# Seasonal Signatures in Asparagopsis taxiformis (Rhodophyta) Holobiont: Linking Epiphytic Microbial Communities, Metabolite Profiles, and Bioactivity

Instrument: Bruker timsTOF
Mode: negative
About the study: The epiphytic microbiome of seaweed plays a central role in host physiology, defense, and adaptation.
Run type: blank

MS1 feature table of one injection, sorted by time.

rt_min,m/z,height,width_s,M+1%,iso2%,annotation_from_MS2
5.39,512.9798,3.2e3,30,-,-,
5.39,472.9875,2.6e3,28,-,-,
5.39,321.0806,2.5e3,23,-,-,
5.41,221.0668,1.1e4,27,19,-,
5.48,418.1988,1.8e5,8,24,3,
5.48,440.1808,1.1e4,8,25,-,
5.48,480.1729,4.2e3,7,-,-,
5.48,533.2591,2.4e3,8,-,-,
5.48,586.1374,2.3e3,7,-,-,
5.51,712.3811,4.5e3,8,49,-,
5.51,454.1757,3.3e3,7,-,-,
5.53,293.1754,2.1e5,9,18,3,
5.53,236.1051,6.0e4,9,14,-,
5.53,221.1542,3.6e4,9,16,-,
5.53,220.1463,1.4e4,9,-,-,
5.53,315.1573,1.2e4,9,19,-,
5.53,355.1500,6.6e3,9,-,-,
5.53,461.1139,5.5e3,8,-,-,
5.53,421.1211,4.6e3,8,-,-,
5.53,527.0856,3.8e3,8,-,-,
5.53,567.0776,3.6e3,9,-,-,
5.53,397.1600,2.5e3,7,-,-,
5.53,375.1783,2.4e3,9,-,-,
5.56,157.1232,1.7e4,8,12,-,
5.56,377.1579,4.2e3,9,-,-,
5.56,633.0496,2.9e3,7,-,-,
5.59,309.1702,5.3e3,14,-,-,
5.77,161.1001,2.1e3,51,-,-,
5.83,417.8595,2.2e3,76,-,-,
5.87,347.8863,3.3e3,75,-,-,
5.87,367.8825,3.2e3,69,-,-,
5.90,465.1737,5.1e3,6,-,-,
5.92,166.9573,2.4e3,192,-,-,
5.94,100.9856,1.0e4,94,-,-,
5.99,310.8774,4.5e3,114,-,-,
5.99,434.8533,3.0e3,96,-,-,
6.01,400.8677,1.9e4,100,-,-,
6.01,294.9036,1.5e4,120,-,-,
6.01,144.9754,1.3e4,43,-,-,
6.02,334.8961,2.1e4,115,-,-,
6.04,188.9392,3.0e4,211,-,-,
6.04,237.0986,2.3e3,30,-,-,
6.07,171.1390,5.0e3,8,-,-,
6.09,447.1337,2.3e3,4,-,-,
6.11,209.1546,8.3e3,10,-,-,
6.11,416.8414,4.4e3,95,-,-,
6.13,308.1867,2.2e3,22,-,-,
6.14,122.9674,1.0e4,193,-,-,
6.18,612.7961,3.5e3,91,-,-,
6.19,204.9131,4.7e3,185,-,-,
6.19,277.1807,2.8e3,7,-,-,
6.21,440.8601,6.8e3,99,-,-,
6.25,206.1549,8.0e3,8,-,-,
6.25,277.1445,3.0e3,8,-,-,
6.25,376.9062,2.3e3,108,-,-,
6.27,506.8316,4.6e3,100,-,-,
6.29,235.1214,7.2e4,7,16,-,
6.29,221.1546,4.3e4,7,13,-,
6.29,292.1918,3.8e4,7,19,-,C17H26NO3-
6.29,328.1683,8.7e3,8,-,-,
6.29,352.2128,5.8e3,7,-,-,
6.29,207.1388,4.8e3,7,-,-,
6.29,116.9284,3.5e3,139,-,-,
6.29,330.1659,3.4e3,6,-,-,
6.29,220.1469,2.8e3,7,-,-,
6.29,314.1738,2.7e3,5,-,-,
6.29,253.1443,2.6e3,6,-,-,
6.31,546.8245,2.2e3,98,-,-,
6.34,162.9598,4.8e3,189,-,-,
6.34,204.9704,2.0e3,277,-,-,
6.35,228.9317,2.0e4,201,-,-,
6.37,244.9057,4.2e3,131,-,-,
6.37,184.9677,2.2e3,145,-,-,
6.37,290.1757,2.0e3,5,-,-,
6.39,223.0281,4.1e3,6,-,-,
6.41,312.9140,1.1e4,117,-,-,
6.41,270.9423,2.4e3,134,-,-,
6.42,456.8341,3.0e3,86,-,-,
6.44,350.8699,5.4e3,107,-,-,
6.53,328.8856,2.3e3,17,-,-,
6.56,277.1840,4.1e4,10,15,-,
6.56,140.9780,5.4e3,136,-,-,
6.56,271.2279,2.9e3,9,-,-,
6.62,206.9497,1.6e4,198,-,-,
6.65,310.9348,2.4e3,201,-,-,
6.67,544.9656,2.6e4,6,13,-,
6.67,480.9694,1.0e4,6,-,-,
6.67,622.9918,3.0e3,6,-,-,
6.71,297.1526,9.9e3,10,19,-,
6.73,265.1478,2.2e4,6,14,-,
6.73,328.8872,2.0e3,47,-,-,
6.75,392.8555,2.6e3,140,-,-,
6.77,512.9594,3.7e3,7,-,-,
6.81,291.1996,3.2e4,11,20,6,
6.82,118.9516,3.7e3,122,-,-,
6.82,246.9422,2.5e3,143,-,-,
6.84,395.2429,3.5e3,5,-,-,
6.91,594.9627,8.7e3,6,-,-,
6.95,381.2313,3.0e3,6,-,-,
6.97,311.1684,3.5e4,9,21,6,
6.97,429.3003,2.6e3,4,-,-,
6.99,473.2816,4.0e3,9,-,-,
7.02,274.1811,2.0e4,7,18,-,
7.02,309.1737,1.2e4,6,-,-,
7.04,199.1701,1.0e4,7,-,-,
7.04,475.2609,4.6e3,6,-,-,
7.07,305.2153,1.6e4,9,19,-,
7.12,286.8904,3.3e3,134,-,-,
7.16,353.2002,8.1e3,5,-,-,
7.16,271.2279,2.2e3,7,-,-,
7.18,359.2619,2.3e3,28,-,-,
7.21,325.1841,5.9e4,12,23,5,
7.21,471.1402,3.0e3,9,-,-,
7.23,397.2262,4.0e3,6,-,-,
7.23,235.1336,2.7e3,6,-,-,
7.27,293.1785,3.9e4,6,16,-,
7.27,437.3270,2.9e3,9,-,-,
7.29,227.2015,1.3e4,9,17,-,
7.29,421.2262,2.9e3,5,-,-,
7.31,295.2277,2.9e3,12,-,-,
7.33,319.2309,3.3e3,11,-,-,
7.35,352.8625,3.9e3,144,-,-,
7.37,473.2821,6.2e3,8,38,-,
7.41,225.1862,4.0e3,7,-,-,
7.43,485.2823,9.1e3,6,-,-,
7.47,339.1997,9.1e4,8,22,5,
7.47,485.1560,4.2e3,9,-,-,
7.47,379.1918,3.8e3,8,-,-,
7.47,463.1740,2.7e3,7,-,-,
7.49,435.3106,5.9e3,6,33,-,
7.53,653.3009,9.4e3,6,33,-,
7.53,213.1860,5.2e3,7,-,-,
7.55,449.3268,6.3e3,7,-,-,
7.55,371.3159,5.0e3,6,-,-,
7.55,475.1778,2.6e3,96,-,-,
7.57,337.2053,3.2e4,6,19,-,
7.63,369.3005,6.7e3,11,28,-,
7.63,391.2860,2.1e3,28,-,-,
7.64,433.3318,3.0e3,7,-,-,
7.68,297.2433,4.8e3,32,-,-,
7.70,473.2819,5.3e4,6,30,5,
7.70,381.2310,2.0e4,5,15,-,
7.70,371.3159,6.9e3,7,-,-,
7.70,246.8980,3.9e3,144,-,-,
7.79,425.2573,1.1e4,5,-,-,
7.79,180.9260,2.5e3,145,-,-,
7.81,321.2106,8.4e3,5,-,-,
7.83,469.2843,6.0e3,6,-,-,
7.83,263.1650,4.6e3,5,-,-,
7.87,299.2586,3.8e3,8,-,-,
7.87,313.2743,2.7e3,8,-,-,
7.89,253.2171,9.8e3,9,16,-,
7.89,239.2015,7.8e3,9,-,-,
7.89,233.1546,5.4e3,5,-,-,
7.97,205.1595,3.7e4,10,16,-,
7.97,134.9730,2.3e3,183,-,-,
7.99,469.2351,4.0e3,131,-,-,
7.99,535.2108,3.2e3,65,-,-,
8.02,227.2013,1.5e5,8,15,2,
8.02,557.4957,2.2e3,6,-,-,
8.06,241.2169,2.4e4,9,16,-,
8.09,383.1740,2.6e3,48,-,-,
8.13,250.1443,3.3e3,5,-,-,
8.19,419.3154,3.6e3,6,-,-,
8.19,327.2902,3.1e3,11,-,-,
8.27,295.2638,9.2e3,14,18,-,
8.27,327.1791,2.0e3,69,-,-,
8.30,205.1595,2.7e5,7,15,-,
8.30,443.1407,3.5e3,64,39,-,
8.30,221.1545,2.1e3,218,-,-,
8.33,429.2463,8.2e3,80,-,-,
8.36,253.2169,1.2e5,7,20,-,
8.36,489.2677,3.6e3,83,-,-,
8.36,583.5114,3.2e3,7,-,-,
8.39,487.2044,2.7e3,56,-,-,
8.39,154.9471,2.2e3,209,-,-,
8.42,327.2534,4.2e3,7,-,-,
8.42,345.2823,2.5e3,61,-,-,
8.48,369.2799,8.3e3,62,27,-,
8.51,241.2170,2.5e5,9,15,1,
8.51,571.5113,1.1e4,9,45,-,
8.51,343.2671,5.1e3,86,30,-,
8.51,430.2486,2.7e3,73,-,-,
8.51,413.2538,2.4e3,96,-,-,
8.54,353.3056,9.9e4,9,25,3,
8.54,411.2567,8.1e3,101,-,-,
8.54,759.5163,2.5e3,71,64,-,
8.58,279.2327,2.0e4,17,18,-,
8.61,433.3312,5.2e3,8,-,-,
8.61,116.9723,3.2e3,126,-,-,
8.61,339.2357,2.9e3,161,-,-,
8.64,465.2234,5.8e3,75,31,-,
8.67,306.1990,2.2e4,42,-,-,
8.67,472.2247,2.5e3,86,-,-,
8.67,411.2902,2.0e3,80,-,-,
8.70,307.1951,8.5e3,39,21,-,
8.70,367.3575,5.9e3,56,28,-,
8.70,341.3054,2.4e3,9,-,-,
8.73,561.4365,4.7e3,11,41,-,
8.73,347.2982,4.0e3,72,-,-,
8.73,387.2461,3.3e3,87,-,-,
8.73,381.1948,2.1e3,28,-,-,
8.76,305.1971,9.2e4,41,-,-,
8.76,283.2640,3.4e4,13,20,-,
8.76,351.2025,6.8e3,28,27,-,
8.76,339.2904,3.2e3,11,-,-,
8.76,365.2178,2.8e3,35,-,-,
8.80,351.2899,4.3e4,9,24,-,
8.80,267.2325,2.7e4,11,18,-,
8.80,331.2877,1.7e4,84,22,-,
8.80,484.3047,9.3e3,8,-,-,
8.83,341.2691,7.7e3,9,-,-,
8.83,481.3311,6.4e3,8,-,-,
8.89,329.2877,3.3e5,88,24,-,
8.89,445.3680,3.2e3,26,-,-,
8.92,405.2856,1.9e4,126,34,-,
8.92,467.2298,7.9e3,77,-,-,
8.92,534.3016,7.1e3,9,-,-,
8.92,521.2192,3.5e3,64,-,-,
8.95,441.2621,2.4e4,62,31,-,
8.95,525.2101,1.6e4,70,37,53,
8.95,449.2307,3.0e3,86,-,-,
8.95,425.1847,2.5e3,47,-,-,
8.98,255.2328,4.2e6,9,17,2,
8.98,585.5274,2.1e5,9,41,11,
8.98,729.6240,1.8e4,9,61,23,
8.98,561.4367,9.3e3,9,50,-,
8.98,663.5042,9.2e3,7,51,-,
8.98,323.2203,8.3e3,9,-,-,
8.98,313.1912,8.2e3,7,-,-,
8.98,337.2356,7.7e3,7,-,-,
8.98,295.2254,7.5e3,9,-,-,
8.98,471.2230,7.3e3,75,-,-,
8.98,355.3217,3.8e3,9,-,-,
8.98,621.4033,3.5e3,7,53,-,
8.98,466.3092,2.5e3,137,-,-,
9.01,411.1689,4.6e3,30,43,-,
9.01,448.2365,4.0e3,72,-,-,
9.01,523.2152,4.0e3,66,36,-,
9.01,412.2585,2.6e3,87,-,-,
9.01,495.3160,2.2e3,124,-,-,
9.04,549.2008,3.0e3,58,-,-,
9.04,468.2323,2.7e3,82,-,-,
9.04,312.8975,2.2e3,47,-,-,
9.04,271.2278,2.1e3,122,-,-,
9.08,150.8866,2.2e3,56,-,-,
9.11,313.0784,1.3e4,9,26,-,
9.11,165.0406,4.9e3,11,-,-,
9.11,605.1848,2.5e3,70,-,-,
9.11,325.2566,2.0e3,70,-,-,
9.14,621.1555,6.9e3,9,51,-,
9.17,281.2484,7.2e5,9,19,-,
9.17,611.5431,3.6e4,9,41,-,
9.17,689.5197,3.1e3,8,-,-,
9.17,471.2730,2.9e3,124,-,-,
9.17,314.8934,2.9e3,56,-,-,
9.17,339.2061,2.8e3,8,-,-,
9.20,447.2348,1.3e4,79,-,-,
9.20,755.6396,4.0e3,8,63,-,
9.23,517.2622,3.0e3,62,-,-,
9.26,603.1875,3.5e3,60,-,-,
9.26,626.2699,2.5e3,21,-,-,
9.26,565.2454,2.0e3,90,-,-,
9.30,236.9159,3.1e4,58,-,-,
9.30,237.9157,4.8e3,83,-,-,
9.30,743.4549,4.3e3,9,-,-,
9.33,269.2484,4.2e5,15,19,2,
9.36,599.5429,2.8e4,15,43,13,
9.36,743.6394,3.7e3,15,51,-,
9.36,507.1999,2.2e3,41,-,-,
9.39,378.2957,2.7e3,47,-,-,
9.39,473.2201,2.4e3,98,-,-,
9.42,407.2649,2.0e5,64,30,11,
9.42,491.2291,2.8e3,72,-,-,
9.45,389.3086,7.0e5,45,28,6,
9.45,375.2931,2.3e5,43,26,6,
9.45,443.2414,1.5e5,55,30,48,
9.45,467.2859,5.8e4,55,32,14,
9.45,453.2703,4.1e4,43,35,12,
9.45,365.2643,1.4e4,51,27,40,
9.45,661.5772,2.5e3,26,54,-,
9.48,456.2722,4.2e3,11,-,-,
9.48,623.2142,2.5e3,98,-,-,
9.48,457.2578,2.3e3,107,-,-,
9.48,307.2639,2.3e3,8,-,-,
9.52,239.0598,7.3e3,11,-,-,
9.52,313.0783,4.4e3,11,-,-,
9.58,297.2794,7.7e3,25,22,-,
9.67,809.2815,3.1e3,85,-,-,
9.70,311.2954,7.0e3,15,-,-,
9.70,563.2476,3.0e3,102,-,-,
9.70,332.2947,2.2e3,30,-,-,
9.74,295.2640,1.3e5,15,20,-,
9.74,625.5585,4.1e3,15,51,-,
9.74,810.2765,3.6e3,83,43,-,
9.77,808.2781,8.8e3,90,-,-,
9.80,832.3221,8.3e4,53,34,8,
9.83,415.3214,2.7e3,9,-,-,
9.83,489.3792,2.6e3,121,-,-,
9.83,126.9218,2.2e3,122,-,-,
9.86,818.3067,4.7e4,49,34,8,
9.89,837.5713,6.8e3,19,52,19,
9.89,337.3114,5.3e3,11,-,-,
9.89,813.5272,4.3e3,19,54,58,
9.89,124.9243,2.1e3,125,-,-,
9.92,823.5561,3.4e3,21,54,-,
9.92,435.2962,3.3e3,154,-,-,
9.99,283.2642,7.8e5,7,19,2,
9.99,613.5588,2.7e4,7,45,13,
9.99,757.6549,9.4e3,7,59,-,
10.02,755.5659,3.2e3,49,-,-,
10.05,793.5422,1.0e4,45,-,-,
10.05,720.2942,7.9e3,9,26,-,
10.05,328.2858,4.2e3,13,-,-,
10.05,487.3639,3.2e3,116,-,-,
10.08,792.5465,1.2e4,43,-,-,
10.08,555.2663,5.1e3,124,54,-,
10.08,409.3106,5.0e3,11,-,-,
10.08,309.2798,2.3e3,40,-,-,
10.08,421.2807,2.3e3,175,-,-,
10.11,519.3901,7.9e5,115,38,12,
10.11,451.2926,2.6e4,130,31,-,
10.18,112.9855,3.9e4,83,-,-,
10.18,791.5431,2.3e4,43,-,-,
10.18,313.0784,7.7e3,8,-,-,
10.18,794.5448,4.9e3,45,-,-,
10.21,801.5719,1.8e4,43,48,17,
10.24,326.2693,3.0e3,9,-,-,
10.24,395.3888,2.5e3,181,-,-,
10.24,463.2731,2.2e3,155,-,-,
10.27,353.3423,5.0e4,13,26,4,
10.27,815.5874,3.6e4,41,50,16,
10.27,465.3068,6.9e3,124,-,-,
10.27,481.3014,4.9e3,100,32,-,
10.27,683.6365,3.7e3,13,-,-,
10.27,626.2703,3.5e3,15,-,-,
10.30,654.3017,5.8e4,9,30,-,
10.30,787.5563,1.9e4,15,48,16,
10.30,162.9824,1.8e4,9,-,-,
10.30,773.5404,9.5e3,19,52,18,
10.30,534.3027,6.3e3,11,-,-,
10.30,339.3266,4.0e3,96,-,-,
10.30,689.4355,3.8e3,42,-,-,
10.30,827.7334,3.7e3,7,67,-,
10.30,727.5355,2.2e3,13,-,-,
10.33,763.5119,1.2e4,15,49,44,
10.33,749.4561,8.9e3,26,40,97,
10.33,735.4398,6.1e3,35,46,103,
10.33,757.6555,4.7e3,24,-,-,
10.36,727.4100,1.1e4,30,39,33,
10.36,418.3428,9.4e3,84,28,-,
10.36,725.4116,8.2e3,31,42,-,
10.36,514.3603,7.2e3,67,19,-,
10.36,947.7754,4.6e3,66,76,46,
10.36,586.3616,4.3e3,95,-,-,
10.36,718.6100,3.1e3,9,-,-,
10.36,719.0518,2.9e3,21,-,-,
10.39,549.3826,1.1e4,104,-,-,
10.39,691.4339,4.3e3,33,42,-,
10.39,721.4982,4.3e3,66,52,109,
10.39,523.3387,3.7e3,116,-,-,
10.39,719.4838,3.6e3,19,88,-,
10.39,719.6547,3.5e3,21,83,-,
10.39,719.6250,3.4e3,17,71,-,
10.39,718.9306,3.2e3,13,-,-,
10.39,718.9591,3.2e3,15,-,-,
10.39,719.7456,3.1e3,21,-,-,
10.39,718.6636,3.0e3,21,103,-,
10.39,553.3111,2.9e3,58,-,-,
10.39,704.7684,2.2e3,13,88,-,
10.39,690.4391,2.0e3,40,-,-,
10.42,718.3140,2.2e6,21,29,5,
10.42,704.2983,1.1e6,21,30,5,
10.42,312.2907,4.5e5,22,21,3,C19H38NO2-
10.42,694.2696,3.6e5,19,30,33,
10.42,423.0270,9.2e4,22,11,-,
10.42,598.2746,2.6e4,21,31,-,
10.42,409.0115,2.2e4,24,12,-,
10.42,569.3282,1.4e4,69,43,-,
10.42,654.4604,1.3e4,72,-,-,
10.42,658.2927,1.1e4,21,36,-,
10.42,578.2682,9.9e3,21,34,-,
10.42,705.5844,9.2e3,73,-,-,
10.42,638.2869,7.8e3,21,29,-,
10.42,845.6352,6.0e3,58,-,-,
10.42,719.6825,4.0e3,15,-,-,
10.42,719.6423,3.5e3,15,82,-,
10.42,719.7166,3.4e3,11,72,-,
10.42,718.8965,3.4e3,22,-,-,
10.42,718.7920,3.3e3,21,105,-,
10.42,596.3766,3.3e3,73,-,-,
10.42,718.7627,3.2e3,21,-,-,
10.42,718.8256,3.2e3,13,99,-,
10.42,718.8620,3.1e3,22,132,-,
10.42,847.6361,3.0e3,54,-,-,
10.42,719.7953,3.0e3,19,82,-,
10.42,717.5710,2.4e3,42,-,-,
10.42,704.9495,2.2e3,11,-,-,
10.42,704.6935,2.2e3,13,-,-,
10.42,704.7400,2.1e3,13,89,-,
